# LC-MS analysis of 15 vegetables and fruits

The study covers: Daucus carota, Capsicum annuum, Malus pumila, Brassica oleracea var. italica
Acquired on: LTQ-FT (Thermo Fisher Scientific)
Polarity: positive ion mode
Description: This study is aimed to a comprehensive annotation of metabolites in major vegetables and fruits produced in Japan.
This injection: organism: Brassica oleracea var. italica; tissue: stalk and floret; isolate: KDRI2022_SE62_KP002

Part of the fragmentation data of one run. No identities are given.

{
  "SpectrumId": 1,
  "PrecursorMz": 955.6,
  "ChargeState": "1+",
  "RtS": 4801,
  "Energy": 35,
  "mass_to_charge": [307.2, 319.0, 337.2, 338.6, 460.6, 461.2, 462.7, 473.4, 478.2, 479.2, 480.2, 488.8, 525.5, 579.4, 633.5, 636.8, 643.1, 663.1, 795.6, 829.1, 914.3, 921.4, 938.7, 939.8],
  "i": [4, 7, 10, 4, 4, 7, 3, 4, 100, 65, 50, 7, 7, 5, 8, 7, 4, 4, 12, 9, 8, 20, 6, 5]
}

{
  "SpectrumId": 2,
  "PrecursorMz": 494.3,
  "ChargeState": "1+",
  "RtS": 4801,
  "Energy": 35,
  "mass_to_charge": [184.0, 185.0, 476.3, 477.3],
  "i": [38, 10, 15, 100]
}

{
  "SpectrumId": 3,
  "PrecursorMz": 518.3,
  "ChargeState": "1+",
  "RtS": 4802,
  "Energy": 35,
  "mass_to_charge": [184.1, 377.2, 500.3],
  "i": [49, 3, 100]
}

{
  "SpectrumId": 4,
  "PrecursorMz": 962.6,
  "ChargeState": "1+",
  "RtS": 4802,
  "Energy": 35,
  "mass_to_charge": [279.2, 327.2, 399.6, 407.1, 483.5, 568.4, 658.6, 749.6, 790.3, 791.6, 800.8, 801.4, 945.4],
  "i": [32, 16, 7, 9, 17, 15, 59, 20, 11, 20, 26, 21, 100]
}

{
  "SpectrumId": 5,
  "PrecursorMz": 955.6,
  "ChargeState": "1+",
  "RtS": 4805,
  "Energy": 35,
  "mass_to_charge": [337.5, 382.8, 460.0, 461.3, 473.2, 478.2, 479.2, 480.2, 554.6, 615.5, 641.6, 673.2, 731.7, 767.5, 795.5, 859.3, 865.1, 893.3, 913.1, 939.1, 939.8],
  "i": [10, 4, 35, 29, 9, 98, 100, 49, 16, 16, 7, 20, 5, 4, 26, 8, 9, 38, 31, 24, 25]
}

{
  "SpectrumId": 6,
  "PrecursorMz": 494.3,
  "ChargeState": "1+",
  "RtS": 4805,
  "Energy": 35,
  "mass_to_charge": [184.0, 185.0, 476.3, 477.3],
  "i": [37, 12, 23, 100]
}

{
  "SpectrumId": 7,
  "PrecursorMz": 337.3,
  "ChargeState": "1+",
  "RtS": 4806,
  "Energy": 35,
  "mass_to_charge": [104.9, 107.0, 109.0, 118.9, 121.0, 123.0, 131.0, 133.0, 135.0, 137.1, 145.0, 147.1, 149.1, 159.0, 161.1, 163.1, 165.1, 171.1, 173.0, 175.1, 177.0, 179.1, 185.0, 189.2, 191.1, 199.1, 203.2, 221.2, 235.2, 245.2, 249.2, 261.2, 263.1, 277.3, 301.2, 319.3],
  "i": [18, 20, 19, 22, 48, 14, 20, 26, 32, 10, 16, 32, 26, 14, 21, 32, 10, 14, 19, 21, 35, 11, 13, 17, 16, 10, 17, 10, 10, 20, 13, 11, 25, 14, 24, 100]
}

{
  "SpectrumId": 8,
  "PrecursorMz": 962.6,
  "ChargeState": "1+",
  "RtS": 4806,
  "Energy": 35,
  "mass_to_charge": [477.0, 517.4, 616.3, 621.3, 635.5, 669.5, 697.7, 702.4, 708.3, 777.4, 899.1, 902.4, 916.4, 934.1, 945.5],
  "i": [31, 8, 19, 57, 9, 19, 18, 64, 9, 30, 20, 13, 27, 48, 100]
}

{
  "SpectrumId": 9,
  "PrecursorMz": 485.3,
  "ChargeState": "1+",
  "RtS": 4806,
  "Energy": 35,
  "mass_to_charge": [154.0, 184.2, 232.1, 242.0, 249.0, 255.1, 286.2, 310.3, 325.3, 357.6, 363.4, 384.4, 395.2, 396.5, 412.3, 419.2, 422.2, 423.6, 427.9, 432.5, 435.4, 437.1, 440.2, 440.9, 442.4, 445.3, 446.6, 454.0, 455.8, 467.3, 468.4, 469.5, 477.8],
  "i": [38, 11, 21, 53, 45, 22, 16, 36, 34, 19, 17, 41, 18, 8, 51, 38, 33, 9, 85, 38, 87, 35, 79, 40, 15, 82, 35, 75, 51, 38, 100, 29, 54]
}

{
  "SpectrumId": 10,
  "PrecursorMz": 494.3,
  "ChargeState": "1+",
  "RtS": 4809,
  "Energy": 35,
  "mass_to_charge": [184.1, 476.3],
  "i": [40, 100]
}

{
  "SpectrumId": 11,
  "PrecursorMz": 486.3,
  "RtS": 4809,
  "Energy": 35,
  "mass_to_charge": [136.9, 184.1, 208.7, 228.1, 243.9, 249.4, 250.1, 250.8, 282.2, 293.0, 297.3, 314.3, 315.2, 324.2, 332.3, 333.0, 338.9, 360.4, 371.3, 379.4, 384.4, 401.7, 412.4, 422.2, 428.3, 429.5, 437.2, 440.3, 442.8, 444.4, 450.2, 451.2, 462.4, 467.8, 468.9, 471.3],
  "i": [6, 22, 7, 7, 8, 6, 14, 4, 16, 5, 5, 6, 4, 7, 20, 17, 4, 11, 17, 8, 5, 6, 5, 31, 6, 4, 26, 18, 23, 36, 69, 12, 6, 100, 24, 14]
}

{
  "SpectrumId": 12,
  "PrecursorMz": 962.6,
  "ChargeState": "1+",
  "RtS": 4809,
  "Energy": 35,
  "mass_to_charge": [535.5, 536.5, 599.4, 605.4, 635.5, 641.9, 644.8, 653.4, 669.5, 697.5, 767.1, 788.4, 801.3, 834.3, 902.0, 907.7, 931.9, 944.3, 945.7],
  "i": [21, 12, 35, 21, 14, 44, 100, 14, 75, 60, 22, 18, 37, 24, 36, 26, 39, 43, 34]
}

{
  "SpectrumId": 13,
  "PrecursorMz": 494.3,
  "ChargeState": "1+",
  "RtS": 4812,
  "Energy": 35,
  "mass_to_charge": [184.0, 476.3],
  "i": [40, 100]
}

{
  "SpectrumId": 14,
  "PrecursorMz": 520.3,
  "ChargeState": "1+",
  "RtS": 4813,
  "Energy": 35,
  "mass_to_charge": [155.1, 184.0, 185.1, 243.2, 261.2, 317.3, 335.3, 348.4, 415.3, 421.7, 422.4, 433.1, 492.6, 501.5, 502.2],
  "i": [3, 12, 4, 2, 14, 6, 49, 2, 29, 2, 5, 2, 3, 38, 100]
}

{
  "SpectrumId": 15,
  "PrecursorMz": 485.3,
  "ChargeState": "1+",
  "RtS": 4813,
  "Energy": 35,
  "mass_to_charge": [147.0, 184.1, 221.1, 226.1, 227.2, 229.1, 287.1, 294.2, 307.3, 312.9, 322.6, 341.2, 350.4, 366.2, 381.1, 387.6, 396.1, 397.4, 399.8, 404.8, 415.5, 419.0, 422.2, 423.4, 428.2, 432.1, 437.0, 440.2, 443.4, 445.2, 450.2, 459.4, 465.2, 468.5, 469.3, 471.2],
  "i": [14, 13, 14, 13, 10, 11, 10, 12, 13, 19, 17, 26, 12, 11, 10, 17, 20, 14, 20, 31, 18, 32, 21, 33, 14, 19, 45, 10, 11, 23, 24, 10, 19, 100, 18, 10]
}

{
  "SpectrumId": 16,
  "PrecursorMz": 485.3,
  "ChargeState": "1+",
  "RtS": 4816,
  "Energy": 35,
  "mass_to_charge": [313.3, 348.2, 353.4, 368.4, 369.1, 384.3, 401.5, 435.8, 449.3, 466.5, 467.2, 468.3, 471.3, 473.0],
  "i": [10, 2, 3, 2, 4, 5, 2, 2, 52, 22, 100, 3, 2, 4]
}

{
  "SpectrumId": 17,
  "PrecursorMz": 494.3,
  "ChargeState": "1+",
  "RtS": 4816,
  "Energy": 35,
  "mass_to_charge": [184.0, 476.3],
  "i": [40, 100]
}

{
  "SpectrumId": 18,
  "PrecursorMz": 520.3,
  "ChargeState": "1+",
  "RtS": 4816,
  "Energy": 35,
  "mass_to_charge": [184.1, 243.3, 261.2, 320.5, 335.2, 348.3, 415.2, 422.3, 501.6, 502.2],
  "i": [10, 6, 15, 3, 44, 2, 26, 5, 14, 100]
}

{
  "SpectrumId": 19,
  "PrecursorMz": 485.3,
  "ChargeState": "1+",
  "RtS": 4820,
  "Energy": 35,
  "mass_to_charge": [157.0, 201.2, 209.1, 218.2, 227.2, 228.3, 236.2, 252.5, 258.2, 264.9, 276.7, 281.2, 300.6, 307.3, 321.2, 327.2, 352.7, 354.7, 367.6, 376.6, 382.0, 383.2, 387.3, 389.4, 394.4, 413.4, 417.8, 419.3, 439.1, 449.3, 452.7, 462.2, 467.1, 468.0, 476.5, 477.4],
  "i": [6, 27, 6, 14, 10, 10, 22, 28, 10, 15, 22, 13, 24, 16, 17, 14, 68, 8, 6, 17, 13, 21, 44, 23, 9, 47, 16, 15, 28, 69, 30, 24, 100, 14, 30, 20]
}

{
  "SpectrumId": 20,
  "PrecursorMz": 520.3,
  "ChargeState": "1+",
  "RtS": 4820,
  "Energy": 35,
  "mass_to_charge": [184.0, 185.1, 243.3, 261.2, 335.2, 348.3, 415.2, 422.3, 502.1],
  "i": [3, 2, 3, 11, 33, 4, 23, 4, 100]
}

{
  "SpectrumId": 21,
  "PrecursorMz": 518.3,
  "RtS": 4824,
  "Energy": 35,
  "mass_to_charge": [184.0, 500.4],
  "i": [50, 100]
}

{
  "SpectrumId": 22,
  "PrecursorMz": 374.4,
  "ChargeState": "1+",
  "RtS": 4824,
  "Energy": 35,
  "mass_to_charge": [122.0, 312.4, 326.3, 338.3, 356.4],
  "i": [7, 4, 100, 4, 51]
}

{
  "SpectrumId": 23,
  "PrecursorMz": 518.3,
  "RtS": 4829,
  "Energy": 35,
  "mass_to_charge": [184.1, 500.3],
  "i": [44, 100]
}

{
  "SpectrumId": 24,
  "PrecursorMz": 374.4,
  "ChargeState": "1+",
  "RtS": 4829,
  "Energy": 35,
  "mass_to_charge": [121.9, 312.3, 326.4, 338.3, 356.4],
  "i": [8, 4, 100, 6, 56]
}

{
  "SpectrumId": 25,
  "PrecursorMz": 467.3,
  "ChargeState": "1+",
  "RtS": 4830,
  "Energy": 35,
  "mass_to_charge": [153.1, 235.0, 240.9, 242.6, 264.2, 267.1, 283.2, 295.0, 296.9, 298.8, 311.2, 313.3, 326.1, 332.1, 335.2, 338.1, 346.6, 356.1, 361.8, 367.2, 368.4, 379.2, 389.3, 391.3, 400.4, 405.2, 407.5, 409.2, 410.2, 418.5, 421.6, 426.1, 448.9, 449.5, 450.6, 458.1],
  "i": [15, 12, 11, 16, 12, 10, 36, 33, 11, 20, 19, 47, 43, 17, 12, 19, 34, 11, 14, 37, 29, 17, 18, 11, 12, 15, 43, 39, 11, 18, 30, 33, 69, 57, 12, 100]
}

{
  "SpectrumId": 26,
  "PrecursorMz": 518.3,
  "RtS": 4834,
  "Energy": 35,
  "mass_to_charge": [184.0, 500.4],
  "i": [47, 100]
}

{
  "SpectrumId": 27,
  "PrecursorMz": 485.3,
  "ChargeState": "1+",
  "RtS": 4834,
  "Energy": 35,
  "mass_to_charge": [169.0, 171.2, 174.8, 184.1, 185.0, 209.9, 221.1, 227.3, 232.1, 233.1, 236.7, 283.3, 295.1, 314.2, 326.1, 332.4, 339.4, 341.0, 346.5, 380.4, 393.2, 405.1, 423.1, 425.3, 426.4, 430.4, 440.2, 441.2, 445.9, 450.5, 456.3, 462.3, 463.2, 468.1, 468.9, 477.4],
  "i": [15, 8, 18, 34, 9, 12, 13, 9, 12, 20, 19, 21, 10, 14, 13, 16, 12, 12, 24, 11, 8, 55, 8, 9, 19, 20, 27, 11, 19, 30, 9, 13, 17, 100, 24, 69]
}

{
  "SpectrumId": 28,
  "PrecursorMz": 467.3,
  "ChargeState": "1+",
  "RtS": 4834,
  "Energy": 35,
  "mass_to_charge": [154.8, 225.0, 237.2, 241.4, 263.0, 275.3, 293.1, 295.4, 297.1, 298.0, 308.9, 310.7, 324.9, 326.5, 330.5, 335.4, 346.6, 347.4, 353.4, 367.0, 377.2, 379.0, 382.2, 397.5, 403.2, 405.5, 409.4, 421.3, 423.1, 424.4, 426.3, 449.3, 450.1, 451.9, 458.1, 465.5],
  "i": [8, 18, 19, 19, 15, 32, 11, 10, 15, 9, 11, 14, 18, 37, 22, 9, 22, 13, 11, 7, 34, 10, 10, 44, 17, 17, 23, 55, 9, 27, 55, 100, 9, 7, 22, 9]
}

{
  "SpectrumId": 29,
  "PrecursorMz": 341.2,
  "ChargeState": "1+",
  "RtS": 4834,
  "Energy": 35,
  "mass_to_charge": [307.3, 325.2],
  "i": [4, 100]
}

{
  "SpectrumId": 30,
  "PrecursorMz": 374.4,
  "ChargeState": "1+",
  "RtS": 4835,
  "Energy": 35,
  "mass_to_charge": [117.9, 122.0, 294.4, 312.4, 326.3, 338.5, 356.4, 358.3],
  "i": [2, 8, 3, 3, 100, 5, 59, 3]
}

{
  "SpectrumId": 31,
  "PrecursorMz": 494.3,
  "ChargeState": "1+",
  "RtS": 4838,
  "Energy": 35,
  "mass_to_charge": [183.9, 476.4],
  "i": [38, 100]
}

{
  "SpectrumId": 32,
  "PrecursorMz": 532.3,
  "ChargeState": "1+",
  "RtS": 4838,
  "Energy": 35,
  "mass_to_charge": [148.1, 213.0, 252.3, 254.1, 264.1, 271.0, 281.1, 305.4, 313.9, 340.1, 344.2, 353.2, 373.2, 378.9, 395.4, 398.6, 403.5, 412.1, 420.6, 422.4, 433.7, 447.3, 455.7, 456.4, 475.2, 476.3, 483.3, 490.6, 497.1, 501.4, 510.7, 513.9, 514.7, 516.2, 523.9, 530.5],
  "i": [16, 18, 18, 22, 29, 84, 20, 28, 23, 16, 14, 71, 25, 16, 14, 32, 19, 27, 40, 14, 56, 17, 31, 14, 33, 27, 74, 35, 94, 14, 34, 54, 100, 44, 23, 48]
}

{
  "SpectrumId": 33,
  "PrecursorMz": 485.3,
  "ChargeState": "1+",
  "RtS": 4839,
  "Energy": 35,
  "mass_to_charge": [168.5, 184.3, 195.0, 239.1, 251.2, 253.2, 279.2, 313.4, 322.8, 333.4, 335.1, 339.4, 346.3, 370.5, 383.0, 384.4, 395.2, 400.0, 404.7, 405.8, 411.3, 424.6, 426.5, 427.6, 430.6, 431.4, 442.2, 443.6, 446.1, 450.5, 456.4, 466.6, 468.3, 469.3, 477.4, 485.6],
  "i": [26, 29, 15, 26, 19, 14, 20, 32, 30, 28, 18, 21, 17, 31, 31, 16, 19, 29, 46, 29, 16, 27, 37, 16, 15, 16, 49, 31, 28, 28, 49, 24, 100, 40, 29, 32]
}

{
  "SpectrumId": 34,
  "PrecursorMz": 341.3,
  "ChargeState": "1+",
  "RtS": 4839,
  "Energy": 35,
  "mass_to_charge": [307.2, 325.2],
  "i": [4, 100]
}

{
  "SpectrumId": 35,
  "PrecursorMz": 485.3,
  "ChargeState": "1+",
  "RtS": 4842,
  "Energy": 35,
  "mass_to_charge": [136.7, 170.8, 184.1, 185.0, 210.0, 236.8, 258.1, 293.1, 297.2, 306.8, 313.3, 322.2, 341.3, 343.4, 351.2, 353.2, 354.4, 366.7, 367.6, 371.2, 383.2, 390.1, 393.3, 395.5, 400.9, 411.2, 425.2, 431.8, 432.4, 433.9, 436.1, 439.6, 449.4, 451.3, 466.0, 467.3],
  "i": [11, 26, 16, 24, 18, 10, 16, 15, 30, 18, 58, 15, 17, 13, 8, 36, 18, 12, 10, 33, 18, 15, 24, 58, 22, 9, 38, 41, 8, 40, 49, 19, 26, 19, 30, 100]
}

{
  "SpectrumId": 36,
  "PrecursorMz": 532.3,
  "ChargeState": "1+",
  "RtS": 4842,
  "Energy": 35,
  "mass_to_charge": [183.9, 219.9, 271.4, 275.3, 289.1, 313.6, 331.2, 335.4, 343.3, 352.6, 353.4, 376.3, 385.4, 390.2, 400.4, 406.4, 418.9, 420.4, 437.3, 449.4, 458.4, 472.3, 473.3, 474.4, 479.0, 483.0, 486.2, 487.1, 491.0, 497.3, 500.5, 503.5, 514.5, 515.5, 517.6, 523.5],
  "i": [11, 12, 10, 32, 11, 12, 11, 41, 15, 21, 66, 10, 15, 18, 10, 11, 15, 16, 13, 14, 12, 11, 18, 12, 10, 31, 12, 18, 12, 100, 15, 12, 70, 27, 12, 17]
}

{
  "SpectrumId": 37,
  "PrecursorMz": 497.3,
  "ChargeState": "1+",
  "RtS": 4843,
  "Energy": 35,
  "mass_to_charge": [145.0, 161.0, 171.1, 173.1, 175.0, 183.0, 185.0, 199.1, 201.1, 209.1, 241.2, 243.3, 259.3, 261.2, 285.2, 301.3, 303.2, 305.3, 313.3, 315.1, 317.4, 327.2, 333.3, 335.2, 341.3, 345.3, 351.2, 363.1, 369.3, 377.4, 387.3, 405.2, 425.4, 443.3, 461.3, 479.3],
  "i": [4, 5, 4, 9, 4, 4, 5, 4, 4, 4, 9, 6, 5, 16, 5, 4, 8, 5, 5, 5, 7, 9, 8, 100, 5, 6, 16, 4, 16, 4, 8, 8, 6, 31, 25, 40]
}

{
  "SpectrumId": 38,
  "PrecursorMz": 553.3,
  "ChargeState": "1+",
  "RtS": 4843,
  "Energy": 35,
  "mass_to_charge": [240.1, 266.1, 274.8, 306.9, 316.9, 367.2, 376.5, 379.4, 381.3, 391.3, 393.6, 404.2, 418.6, 419.9, 439.3, 441.9, 455.4, 464.2, 479.4, 489.1, 490.4, 492.4, 494.7, 495.4, 497.2, 518.1, 520.3, 521.3, 522.5, 524.3, 529.2, 534.4, 535.2, 536.5, 544.2, 544.9],
  "i": [11, 15, 13, 9, 17, 11, 15, 12, 10, 11, 21, 12, 11, 11, 9, 12, 22, 11, 20, 37, 15, 25, 11, 9, 19, 35, 56, 47, 28, 10, 9, 83, 100, 12, 25, 9]
}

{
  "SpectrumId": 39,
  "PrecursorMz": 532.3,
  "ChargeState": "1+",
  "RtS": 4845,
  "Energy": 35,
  "mass_to_charge": [168.9, 204.7, 214.2, 216.2, 220.3, 246.9, 249.1, 278.0, 290.2, 291.0, 305.5, 306.9, 310.3, 321.1, 330.3, 335.3, 339.4, 348.1, 353.2, 362.0, 388.0, 405.3, 407.4, 413.2, 436.5, 439.0, 453.0, 458.3, 465.1, 486.0, 496.4, 497.2, 514.2, 515.4, 516.2, 523.5],
  "i": [13, 9, 16, 18, 8, 12, 16, 24, 14, 10, 28, 18, 16, 12, 14, 19, 18, 11, 97, 17, 10, 10, 28, 19, 26, 18, 19, 16, 11, 13, 32, 100, 81, 22, 19, 45]
}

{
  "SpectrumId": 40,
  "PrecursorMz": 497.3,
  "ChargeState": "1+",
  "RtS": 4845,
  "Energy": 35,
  "mass_to_charge": [147.0, 159.1, 171.0, 173.0, 183.1, 187.1, 199.1, 201.1, 241.2, 243.2, 259.1, 261.2, 271.3, 273.2, 303.3, 309.3, 315.2, 317.3, 323.3, 327.2, 333.3, 335.3, 341.4, 351.2, 353.3, 369.3, 377.2, 387.2, 389.3, 393.3, 405.2, 419.4, 425.3, 443.4, 461.3, 479.3],
  "i": [4, 8, 7, 9, 5, 5, 5, 4, 6, 13, 7, 23, 4, 4, 7, 4, 7, 8, 4, 8, 8, 100, 5, 18, 5, 20, 7, 13, 7, 4, 10, 6, 6, 38, 28, 44]
}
